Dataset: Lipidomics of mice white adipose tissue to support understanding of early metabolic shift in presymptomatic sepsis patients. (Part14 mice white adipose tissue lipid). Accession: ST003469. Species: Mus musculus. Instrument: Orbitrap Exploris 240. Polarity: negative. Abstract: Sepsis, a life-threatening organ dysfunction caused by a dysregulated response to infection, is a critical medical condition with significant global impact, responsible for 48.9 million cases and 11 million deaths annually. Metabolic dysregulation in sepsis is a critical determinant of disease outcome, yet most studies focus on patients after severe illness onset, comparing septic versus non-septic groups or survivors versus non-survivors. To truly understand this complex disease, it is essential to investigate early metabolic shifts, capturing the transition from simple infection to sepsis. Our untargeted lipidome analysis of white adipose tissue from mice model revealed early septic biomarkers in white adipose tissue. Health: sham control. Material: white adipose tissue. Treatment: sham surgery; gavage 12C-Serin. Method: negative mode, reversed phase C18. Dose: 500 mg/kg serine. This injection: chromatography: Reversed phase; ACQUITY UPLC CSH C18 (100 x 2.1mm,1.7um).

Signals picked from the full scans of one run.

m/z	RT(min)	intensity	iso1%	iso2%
341.913	11.46	8.4e4	-	-
218.817	11.50	7.5e4	-	-
988.046	11.51	3.7e5	73	60
986.048	11.51	3.1e5	80	-
977.152	11.51	1.2e5	90	73
242.898	11.51	1.0e5	-	-
979.017	11.51	8.3e4	98	53
977.020	11.51	6.4e4	-	-
996.077	11.52	1.6e5	80	95
743.139	11.52	1.2e5	-	-
992.042	11.53	6.8e4	42	-
200.859	11.54	1.2e5	-	-
978.017	11.54	1.1e5	-	-
273.827	11.54	9.3e4	-	-
228.846	11.54	9.2e4	-	-
212.911	11.54	8.6e4	-	-
976.019	11.54	8.3e4	-	-
225.798	11.54	8.2e4	-	-
744.139	11.55	8.2e4	76	-
738.325	11.60	1.0e5	48	103
212.911	11.69	8.7e4	-	-
800.340	11.72	8.3e4	48	97
209.834	11.73	2.3e5	-	-
352.853	11.80	1.8e5	-	-
305.936	11.80	1.5e5	-	-
361.889	11.80	7.1e4	-	-
804.352	11.80	7.0e4	-	-
244.895	11.84	8.0e4	-	-
219.892	11.85	1.6e5	-	-
700.528	11.86	4.7e5	43	12
845.610	11.86	9.0e4	30	-
1026.162	11.86	8.0e4	98	62
802.355	11.86	7.6e4	52	-
844.606	11.90	1.5e5	-	-
1025.162	11.92	8.0e4	-	-
764.340	11.92	7.9e4	51	110
768.555	11.96	9.6e4	-	-
223.886	12.00	6.3e4	-	-
339.916	12.01	9.2e4	-	-
275.824	12.02	8.0e4	-	-
751.547	12.06	2.2e5	28	-
221.889	12.08	1.7e5	-	-
750.544	12.11	4.4e5	-	-
230.843	12.12	6.7e4	-	-
351.941	12.12	6.3e4	-	-
702.307	12.19	1.6e5	-	-
1102.087	12.19	7.3e4	-	-
1092.059	12.19	6.6e4	-	-
1011.199	12.21	1.2e5	93	81
1138.064	12.21	8.9e4	71	68
710.338	12.21	7.6e4	35	51
704.305	12.21	7.2e4	37	-
803.628	12.22	2.8e5	53	15
700.309	12.22	1.6e5	36	-
1100.090	12.22	7.3e4	88	-
1014.199	12.23	7.1e4	51	-
703.310	12.24	6.5e4	-	-
776.560	12.24	5.8e4	61	-
806.591	12.31	1.3e5	-	-
1027.161	12.32	1.1e5	52	35
1025.162	12.32	8.6e4	-	-
232.764	12.33	6.5e4	-	-
1026.162	12.34	9.2e4	-	-
212.911	12.39	7.1e4	-	-
807.595	12.39	6.6e4	-	-
751.329	12.56	7.7e4	-	-
772.330	12.60	5.9e4	45	-
736.354	12.61	2.9e5	37	68
730.320	12.61	2.4e5	37	21
723.484	12.61	9.1e4	46	-
655.496	12.62	1.6e5	40	-
749.331	12.62	9.7e4	-	-
770.332	12.62	5.9e4	-	-
1050.121	12.63	2.0e5	41	-
1036.096	12.64	4.0e5	-	-
726.544	12.64	1.3e5	58	-
1065.187	12.64	8.2e4	-	-
618.786	12.64	7.2e4	-	-
1034.098	12.65	2.2e5	88	-
1054.155	12.66	4.2e5	86	100
1162.055	12.66	7.3e4	-	-
1035.230	12.68	4.3e5	85	79
1037.096	12.68	2.7e5	99	57
1064.185	12.68	9.7e4	-	-
1066.184	12.69	6.8e4	-	-
1060.164	12.69	6.7e4	-	-
265.850	12.69	6.3e4	-	-
833.610	12.70	2.3e5	-	-
855.658	12.70	1.7e5	-	-
1027.161	12.70	6.1e4	-	-
349.944	12.72	9.7e4	-	-
900.594	12.73	5.8e4	-	-
832.607	12.74	4.5e5	-	-
856.662	12.74	9.7e4	32	-
756.555	12.74	6.9e4	-	-
834.614	12.75	8.7e4	-	-
303.939	12.78	2.1e5	-	-
212.911	12.78	1.1e5	-	-
829.644	12.78	1.1e5	-	-
1062.064	12.79	7.1e4	76	51
830.646	12.84	6.0e4	-	-
1092.058	12.86	2.4e5	70	66
1090.059	12.87	1.7e5	105	-
1105.086	12.88	8.5e4	-	-
1014.199	12.90	1.6e5	55	-
1011.200	12.94	2.8e5	94	88
241.946	12.97	1.8e5	-	-
227.894	12.97	1.7e5	-	-
231.932	12.97	1.7e5	-	-
307.936	12.97	1.2e5	-	-
219.863	12.97	1.0e5	-	-
285.853	12.97	7.7e4	-	-
266.968	12.97	7.3e4	-	-
359.973	12.97	6.7e4	-	-
250.982	12.97	6.3e4	-	-
293.884	12.97	6.0e4	-	-
1114.134	12.97	6.0e4	-	-
802.356	12.99	8.3e4	46	94
680.515	12.99	6.3e4	-	-
794.570	13.01	1.1e5	44	-
299.866	13.05	1.4e5	-	-
610.541	13.07	2.1e5	48	12
261.892	13.08	3.1e5	-	-
1110.118	13.08	1.8e5	-	-
1090.060	13.08	1.5e5	97	-
418.071	13.08	1.3e5	-	-
297.869	13.08	1.3e5	-	-
201.802	13.08	1.1e5	-	-
307.897	13.08	7.0e4	-	-
1102.087	13.09	4.2e5	69	43
1100.089	13.09	3.6e5	96	-
1092.057	13.09	1.7e5	109	79
416.074	13.09	1.3e5	-	-
444.105	13.09	1.1e5	-	-
618.221	13.09	9.8e4	-	-
297.908	13.09	8.0e4	-	-
600.512	13.10	8.8e4	-	-
220.814	13.10	8.5e4	-	-
1160.053	13.10	7.4e4	101	105
1116.135	13.10	6.0e4	-	-
1028.192	13.11	4.0e5	97	104
1002.172	13.11	2.7e5	-	-
1001.171	13.11	2.5e5	-	-
1111.119	13.11	1.7e5	104	63
607.328	13.11	1.1e5	38	-
1064.137	13.11	9.8e4	81	-
1090.153	13.11	7.4e4	-	-
502.137	13.12	4.1e5	-	-
1003.170	13.12	3.5e5	74	47
1139.153	13.12	2.8e5	97	96
1061.139	13.12	1.6e5	62	-
616.224	13.12	1.4e5	54	-
608.193	13.12	1.2e5	53	41
971.191	13.12	1.2e5	-	-
446.102	13.12	1.0e5	-	-
1231.200	13.12	8.4e4	52	-
880.141	13.12	7.6e4	-	-
565.281	13.12	5.9e4	-	-
339.200	13.13	3.5e5	25	-
504.135	13.13	2.3e5	-	-
512.166	13.13	2.2e5	38	38
626.252	13.13	1.2e5	30	44
310.906	13.13	8.0e4	-	-
606.195	13.13	7.9e4	-	-
574.177	13.13	7.1e4	-	-
796.347	13.14	1.9e5	54	-
671.483	13.14	1.8e5	-	-
750.346	13.14	1.6e5	-	-
803.105	13.14	1.5e5	67	71
1015.197	13.14	1.5e5	64	-
806.376	13.14	1.3e5	-	-
896.154	13.14	1.2e5	-	-
456.132	13.14	7.9e4	-	-
212.911	13.14	6.4e4	-	-
488.828	13.14	5.8e4	-	-
311.169	13.15	4.4e5	22	-
1116.211	13.15	4.3e5	104	62
493.242	13.15	3.7e5	28	-
775.347	13.15	2.6e5	47	76
798.345	13.15	2.1e5	45	-
748.503	13.15	2.1e5	-	-
522.195	13.15	1.1e5	-	-
503.140	13.15	9.6e4	-	-
246.852	13.15	9.2e4	-	-
1230.204	13.15	9.2e4	-	-
461.115	13.15	7.4e4	-	-
808.375	13.15	6.9e4	-	-
466.160	13.15	6.3e4	-	-
393.171	13.15	6.0e4	-	-
718.539	13.15	6.0e4	-	-
830.358	13.15	5.9e4	-	-
951.233	13.15	5.8e4	-	-
772.398	13.16	3.9e5	-	-
492.109	13.16	3.5e5	-	-
494.106	13.16	3.2e5	29	41
698.502	13.16	2.1e5	-	-
492.361	13.16	1.6e5	-	-
1087.128	13.16	1.4e5	-	-
797.481	13.16	1.4e5	-	-
248.849	13.16	1.1e5	-	-
1236.147	13.16	1.0e5	-	-
572.432	13.16	1.0e5	-	-
265.148	13.16	9.6e4	-	-
691.425	13.16	8.2e4	-	-
515.114	13.16	5.8e4	-	-
421.226	13.18	2.1e5	-	-
343.994	13.19	1.6e5	-	-
371.900	13.19	1.4e5	-	-
439.888	13.19	1.3e5	-	-
201.071	13.20	3.0e5	-	-
203.074	13.21	4.7e5	-	-
1203.129	13.21	3.5e5	75	87
1215.104	13.21	3.1e5	-	-
1227.149	13.21	2.6e5	-	-
1213.250	13.21	2.5e5	-	-
878.215	13.21	2.3e5	-	-
1153.191	13.21	2.1e5	-	-
1257.149	13.21	1.8e5	117	-
1211.163	13.21	1.8e5	99	-
877.214	13.21	1.6e5	-	-
1155.193	13.21	1.3e5	-	-
508.876	13.22	3.1e5	-	-
1238.142	13.22	2.7e5	110	-
1143.158	13.22	2.7e5	-	-
321.904	13.22	2.4e5	-	-
1140.154	13.22	2.3e5	-	-
1004.170	13.23	3.1e5	77	-
858.623	13.23	2.3e5	-	-
1063.137	13.23	1.4e5	-	-
424.911	13.23	1.3e5	-	-
894.156	13.24	4.3e5	78	39
1116.199	13.24	3.3e5	-	-
893.155	13.25	4.5e5	-	-
812.542	13.25	2.8e5	-	-
576.863	13.25	2.0e5	-	-
205.988	13.25	1.6e5	-	-
874.511	13.25	1.6e5	-	-
248.960	13.26	4.7e5	-	-
653.492	13.26	4.5e5	41	-
798.413	13.26	4.4e5	-	-
494.106	13.26	4.1e5	-	-
492.109	13.26	2.9e5	35	-
421.226	13.26	2.0e5	-	-
343.995	13.26	1.8e5	-	-
522.195	13.26	1.6e5	-	-
239.903	13.26	1.4e5	-	-
951.163	13.26	1.0e5	-	-
310.931	13.27	4.2e5	-	-
770.570	13.27	1.8e5	-	-
801.363	13.27	1.5e5	-	-
697.498	13.27	1.4e5	-	-
774.519	13.27	1.4e5	-	-
344.884	13.27	7.1e4	-	-
1085.129	13.28	4.4e5	108	110
1175.178	13.28	4.2e5	-	-
489.829	13.28	8.5e4	-	-
950.164	13.28	8.4e4	-	-
1224.178	13.28	7.3e4	-	-
512.166	13.29	1.7e5	-	-
229.874	13.29	1.6e5	-	-
255.822	13.29	1.4e5	-	-
724.518	13.29	1.3e5	-	-
312.172	13.29	9.9e4	-	-
1202.131	13.29	8.2e4	-	-
822.364	13.29	8.1e4	-	-
346.018	13.29	6.9e4	-	-
1161.217	13.31	2.4e5	96	97
504.135	13.31	2.2e5	33	-
494.244	13.31	8.4e4	-	-
608.330	13.31	6.2e4	-	-
626.253	13.32	1.4e5	37	-
223.840	13.32	7.2e4	-	-
1003.169	13.33	3.8e5	-	-
1001.171	13.33	3.2e5	89	-
817.644	13.33	2.6e5	50	15
1031.191	13.33	1.7e5	52	35
257.819	13.33	1.4e5	-	-
843.660	13.33	1.3e5	55	-
1084.185	13.33	8.7e4	-	-
885.633	13.33	5.9e4	-	-
201.802	13.33	5.9e4	-	-
229.920	13.36	2.3e5	-	-
297.869	13.36	1.3e5	-	-
456.132	13.36	8.0e4	-	-
502.138	13.37	3.1e5	29	-
261.892	13.37	3.1e5	-	-
607.328	13.37	1.5e5	-	-
688.588	13.37	9.0e4	-	-
747.384	13.38	2.8e5	32	94
608.192	13.38	1.3e5	-	-
1156.184	13.38	1.0e5	-	-
217.866	13.39	1.8e5	-	-
341.049	13.39	1.4e5	-	-
759.411	13.39	1.3e5	-	-
677.545	13.39	1.2e5	50	-
989.728	13.39	1.1e5	79	-
574.177	13.39	1.0e5	-	-
1238.157	13.39	7.4e4	90	98
1294.167	13.39	6.7e4	-	-
215.868	13.40	2.7e5	-	-
599.528	13.40	1.8e5	-	-
231.918	13.40	1.6e5	-	-
935.112	13.40	1.4e5	-	-
740.340	13.40	1.4e5	-	-
757.412	13.40	1.4e5	-	-
1162.217	13.40	1.1e5	112	-
244.895	13.40	8.9e4	-	-
223.886	13.40	5.8e4	-	-
609.557	13.41	4.5e5	45	-
1231.203	13.41	3.7e5	77	-
1119.207	13.41	3.2e5	-	-
1178.201	13.41	2.7e5	72	53
626.548	13.41	2.1e5	41	-
873.670	13.41	1.6e5	62	-
618.221	13.41	1.6e5	-	-
446.103	13.41	1.4e5	-	-
1234.197	13.41	1.2e5	-	-
742.338	13.41	1.2e5	-	-
1242.076	13.41	8.9e4	-	-
1250.105	13.41	8.9e4	67	89
220.814	13.41	8.2e4	-	-
564.148	13.41	6.8e4	-	-
310.906	13.41	6.3e4	-	-
219.845	13.43	4.7e5	-	-
1063.136	13.43	3.8e5	73	57
1088.157	13.43	3.4e5	92	92
1061.138	13.43	3.1e5	96	-
936.112	13.43	1.7e5	90	49
1170.083	13.43	1.7e5	-	-
416.074	13.43	1.6e5	-	-
271.921	13.43	1.5e5	-	-
299.866	13.43	1.4e5	-	-
1152.024	13.43	1.3e5	-	-
1253.103	13.43	1.0e5	-	-
846.623	13.43	9.4e4	-	-
953.124	13.43	8.5e4	49	-
1238.168	13.43	7.0e4	96	105
1154.019	13.43	6.5e4	-	-
576.175	13.43	6.3e4	-	-
427.858	13.43	6.3e4	-	-
1162.053	13.44	4.0e5	67	42
843.659	13.44	3.6e5	55	20
1160.055	13.44	2.6e5	105	-
1171.085	13.44	2.3e5	65	50
219.892	13.44	1.8e5	-	-
606.195	13.44	1.3e5	-	-
444.105	13.44	1.3e5	-	-
1151.027	13.44	1.0e5	-	-
565.281	13.44	8.8e4	-	-
911.647	13.44	8.7e4	-	-
436.877	13.44	6.5e4	-	-
307.898	13.44	6.5e4	-	-
204.940	13.44	6.2e4	-	-
688.263	13.44	5.9e4	-	-
1121.207	13.44	5.9e4	-	-
778.576	13.45	2.8e5	47	-
802.575	13.45	1.5e5	32	-
806.370	13.45	1.0e5	-	-
847.654	13.45	7.6e4	-	-
205.840	13.46	3.7e5	-	-
1020.221	13.46	2.9e5	74	-
616.224	13.46	2.7e5	36	-
263.889	13.46	2.1e5	-	-
1289.170	13.46	1.3e5	128	-
209.834	13.46	1.2e5	-	-
242.898	13.46	1.1e5	-	-
804.371	13.46	8.7e4	-	-
1023.218	13.46	7.3e4	-	-
744.140	13.46	7.0e4	-	-
995.258	13.47	1.5e5	-	-
418.071	13.47	1.5e5	-	-
504.864	13.47	5.8e4	-	-
766.356	13.48	1.3e5	42	94
619.223	13.48	8.1e4	-	-
1214.152	13.48	6.0e4	-	-
221.889	13.49	1.9e5	-	-
692.339	13.50	3.1e5	35	-
349.944	13.50	6.8e4	-	-
1192.158	13.50	6.4e4	-	-
507.875	13.50	6.3e4	-	-
620.219	13.50	6.0e4	-	-
1090.059	13.51	4.2e5	101	-
1153.189	13.51	2.3e5	89	-
893.155	13.51	2.3e5	72	87
1024.176	13.51	1.9e5	-	-
805.103	13.51	1.9e5	-	-
1152.189	13.51	1.8e5	-	-
1038.198	13.51	1.6e5	84	-
1215.137	13.51	1.4e5	51	-
420.841	13.51	1.3e5	-	-
1126.173	13.51	1.0e5	-	-
1205.101	13.51	9.0e4	-	-
1057.090	13.51	8.5e4	-	-
1101.168	13.51	7.6e4	-	-
1157.182	13.51	6.7e4	-	-
1099.095	13.51	5.9e4	-	-
1116.136	13.52	1.3e5	-	-
624.557	13.52	1.3e5	-	-
702.544	13.52	1.3e5	59	-
1206.098	13.52	1.3e5	-	-
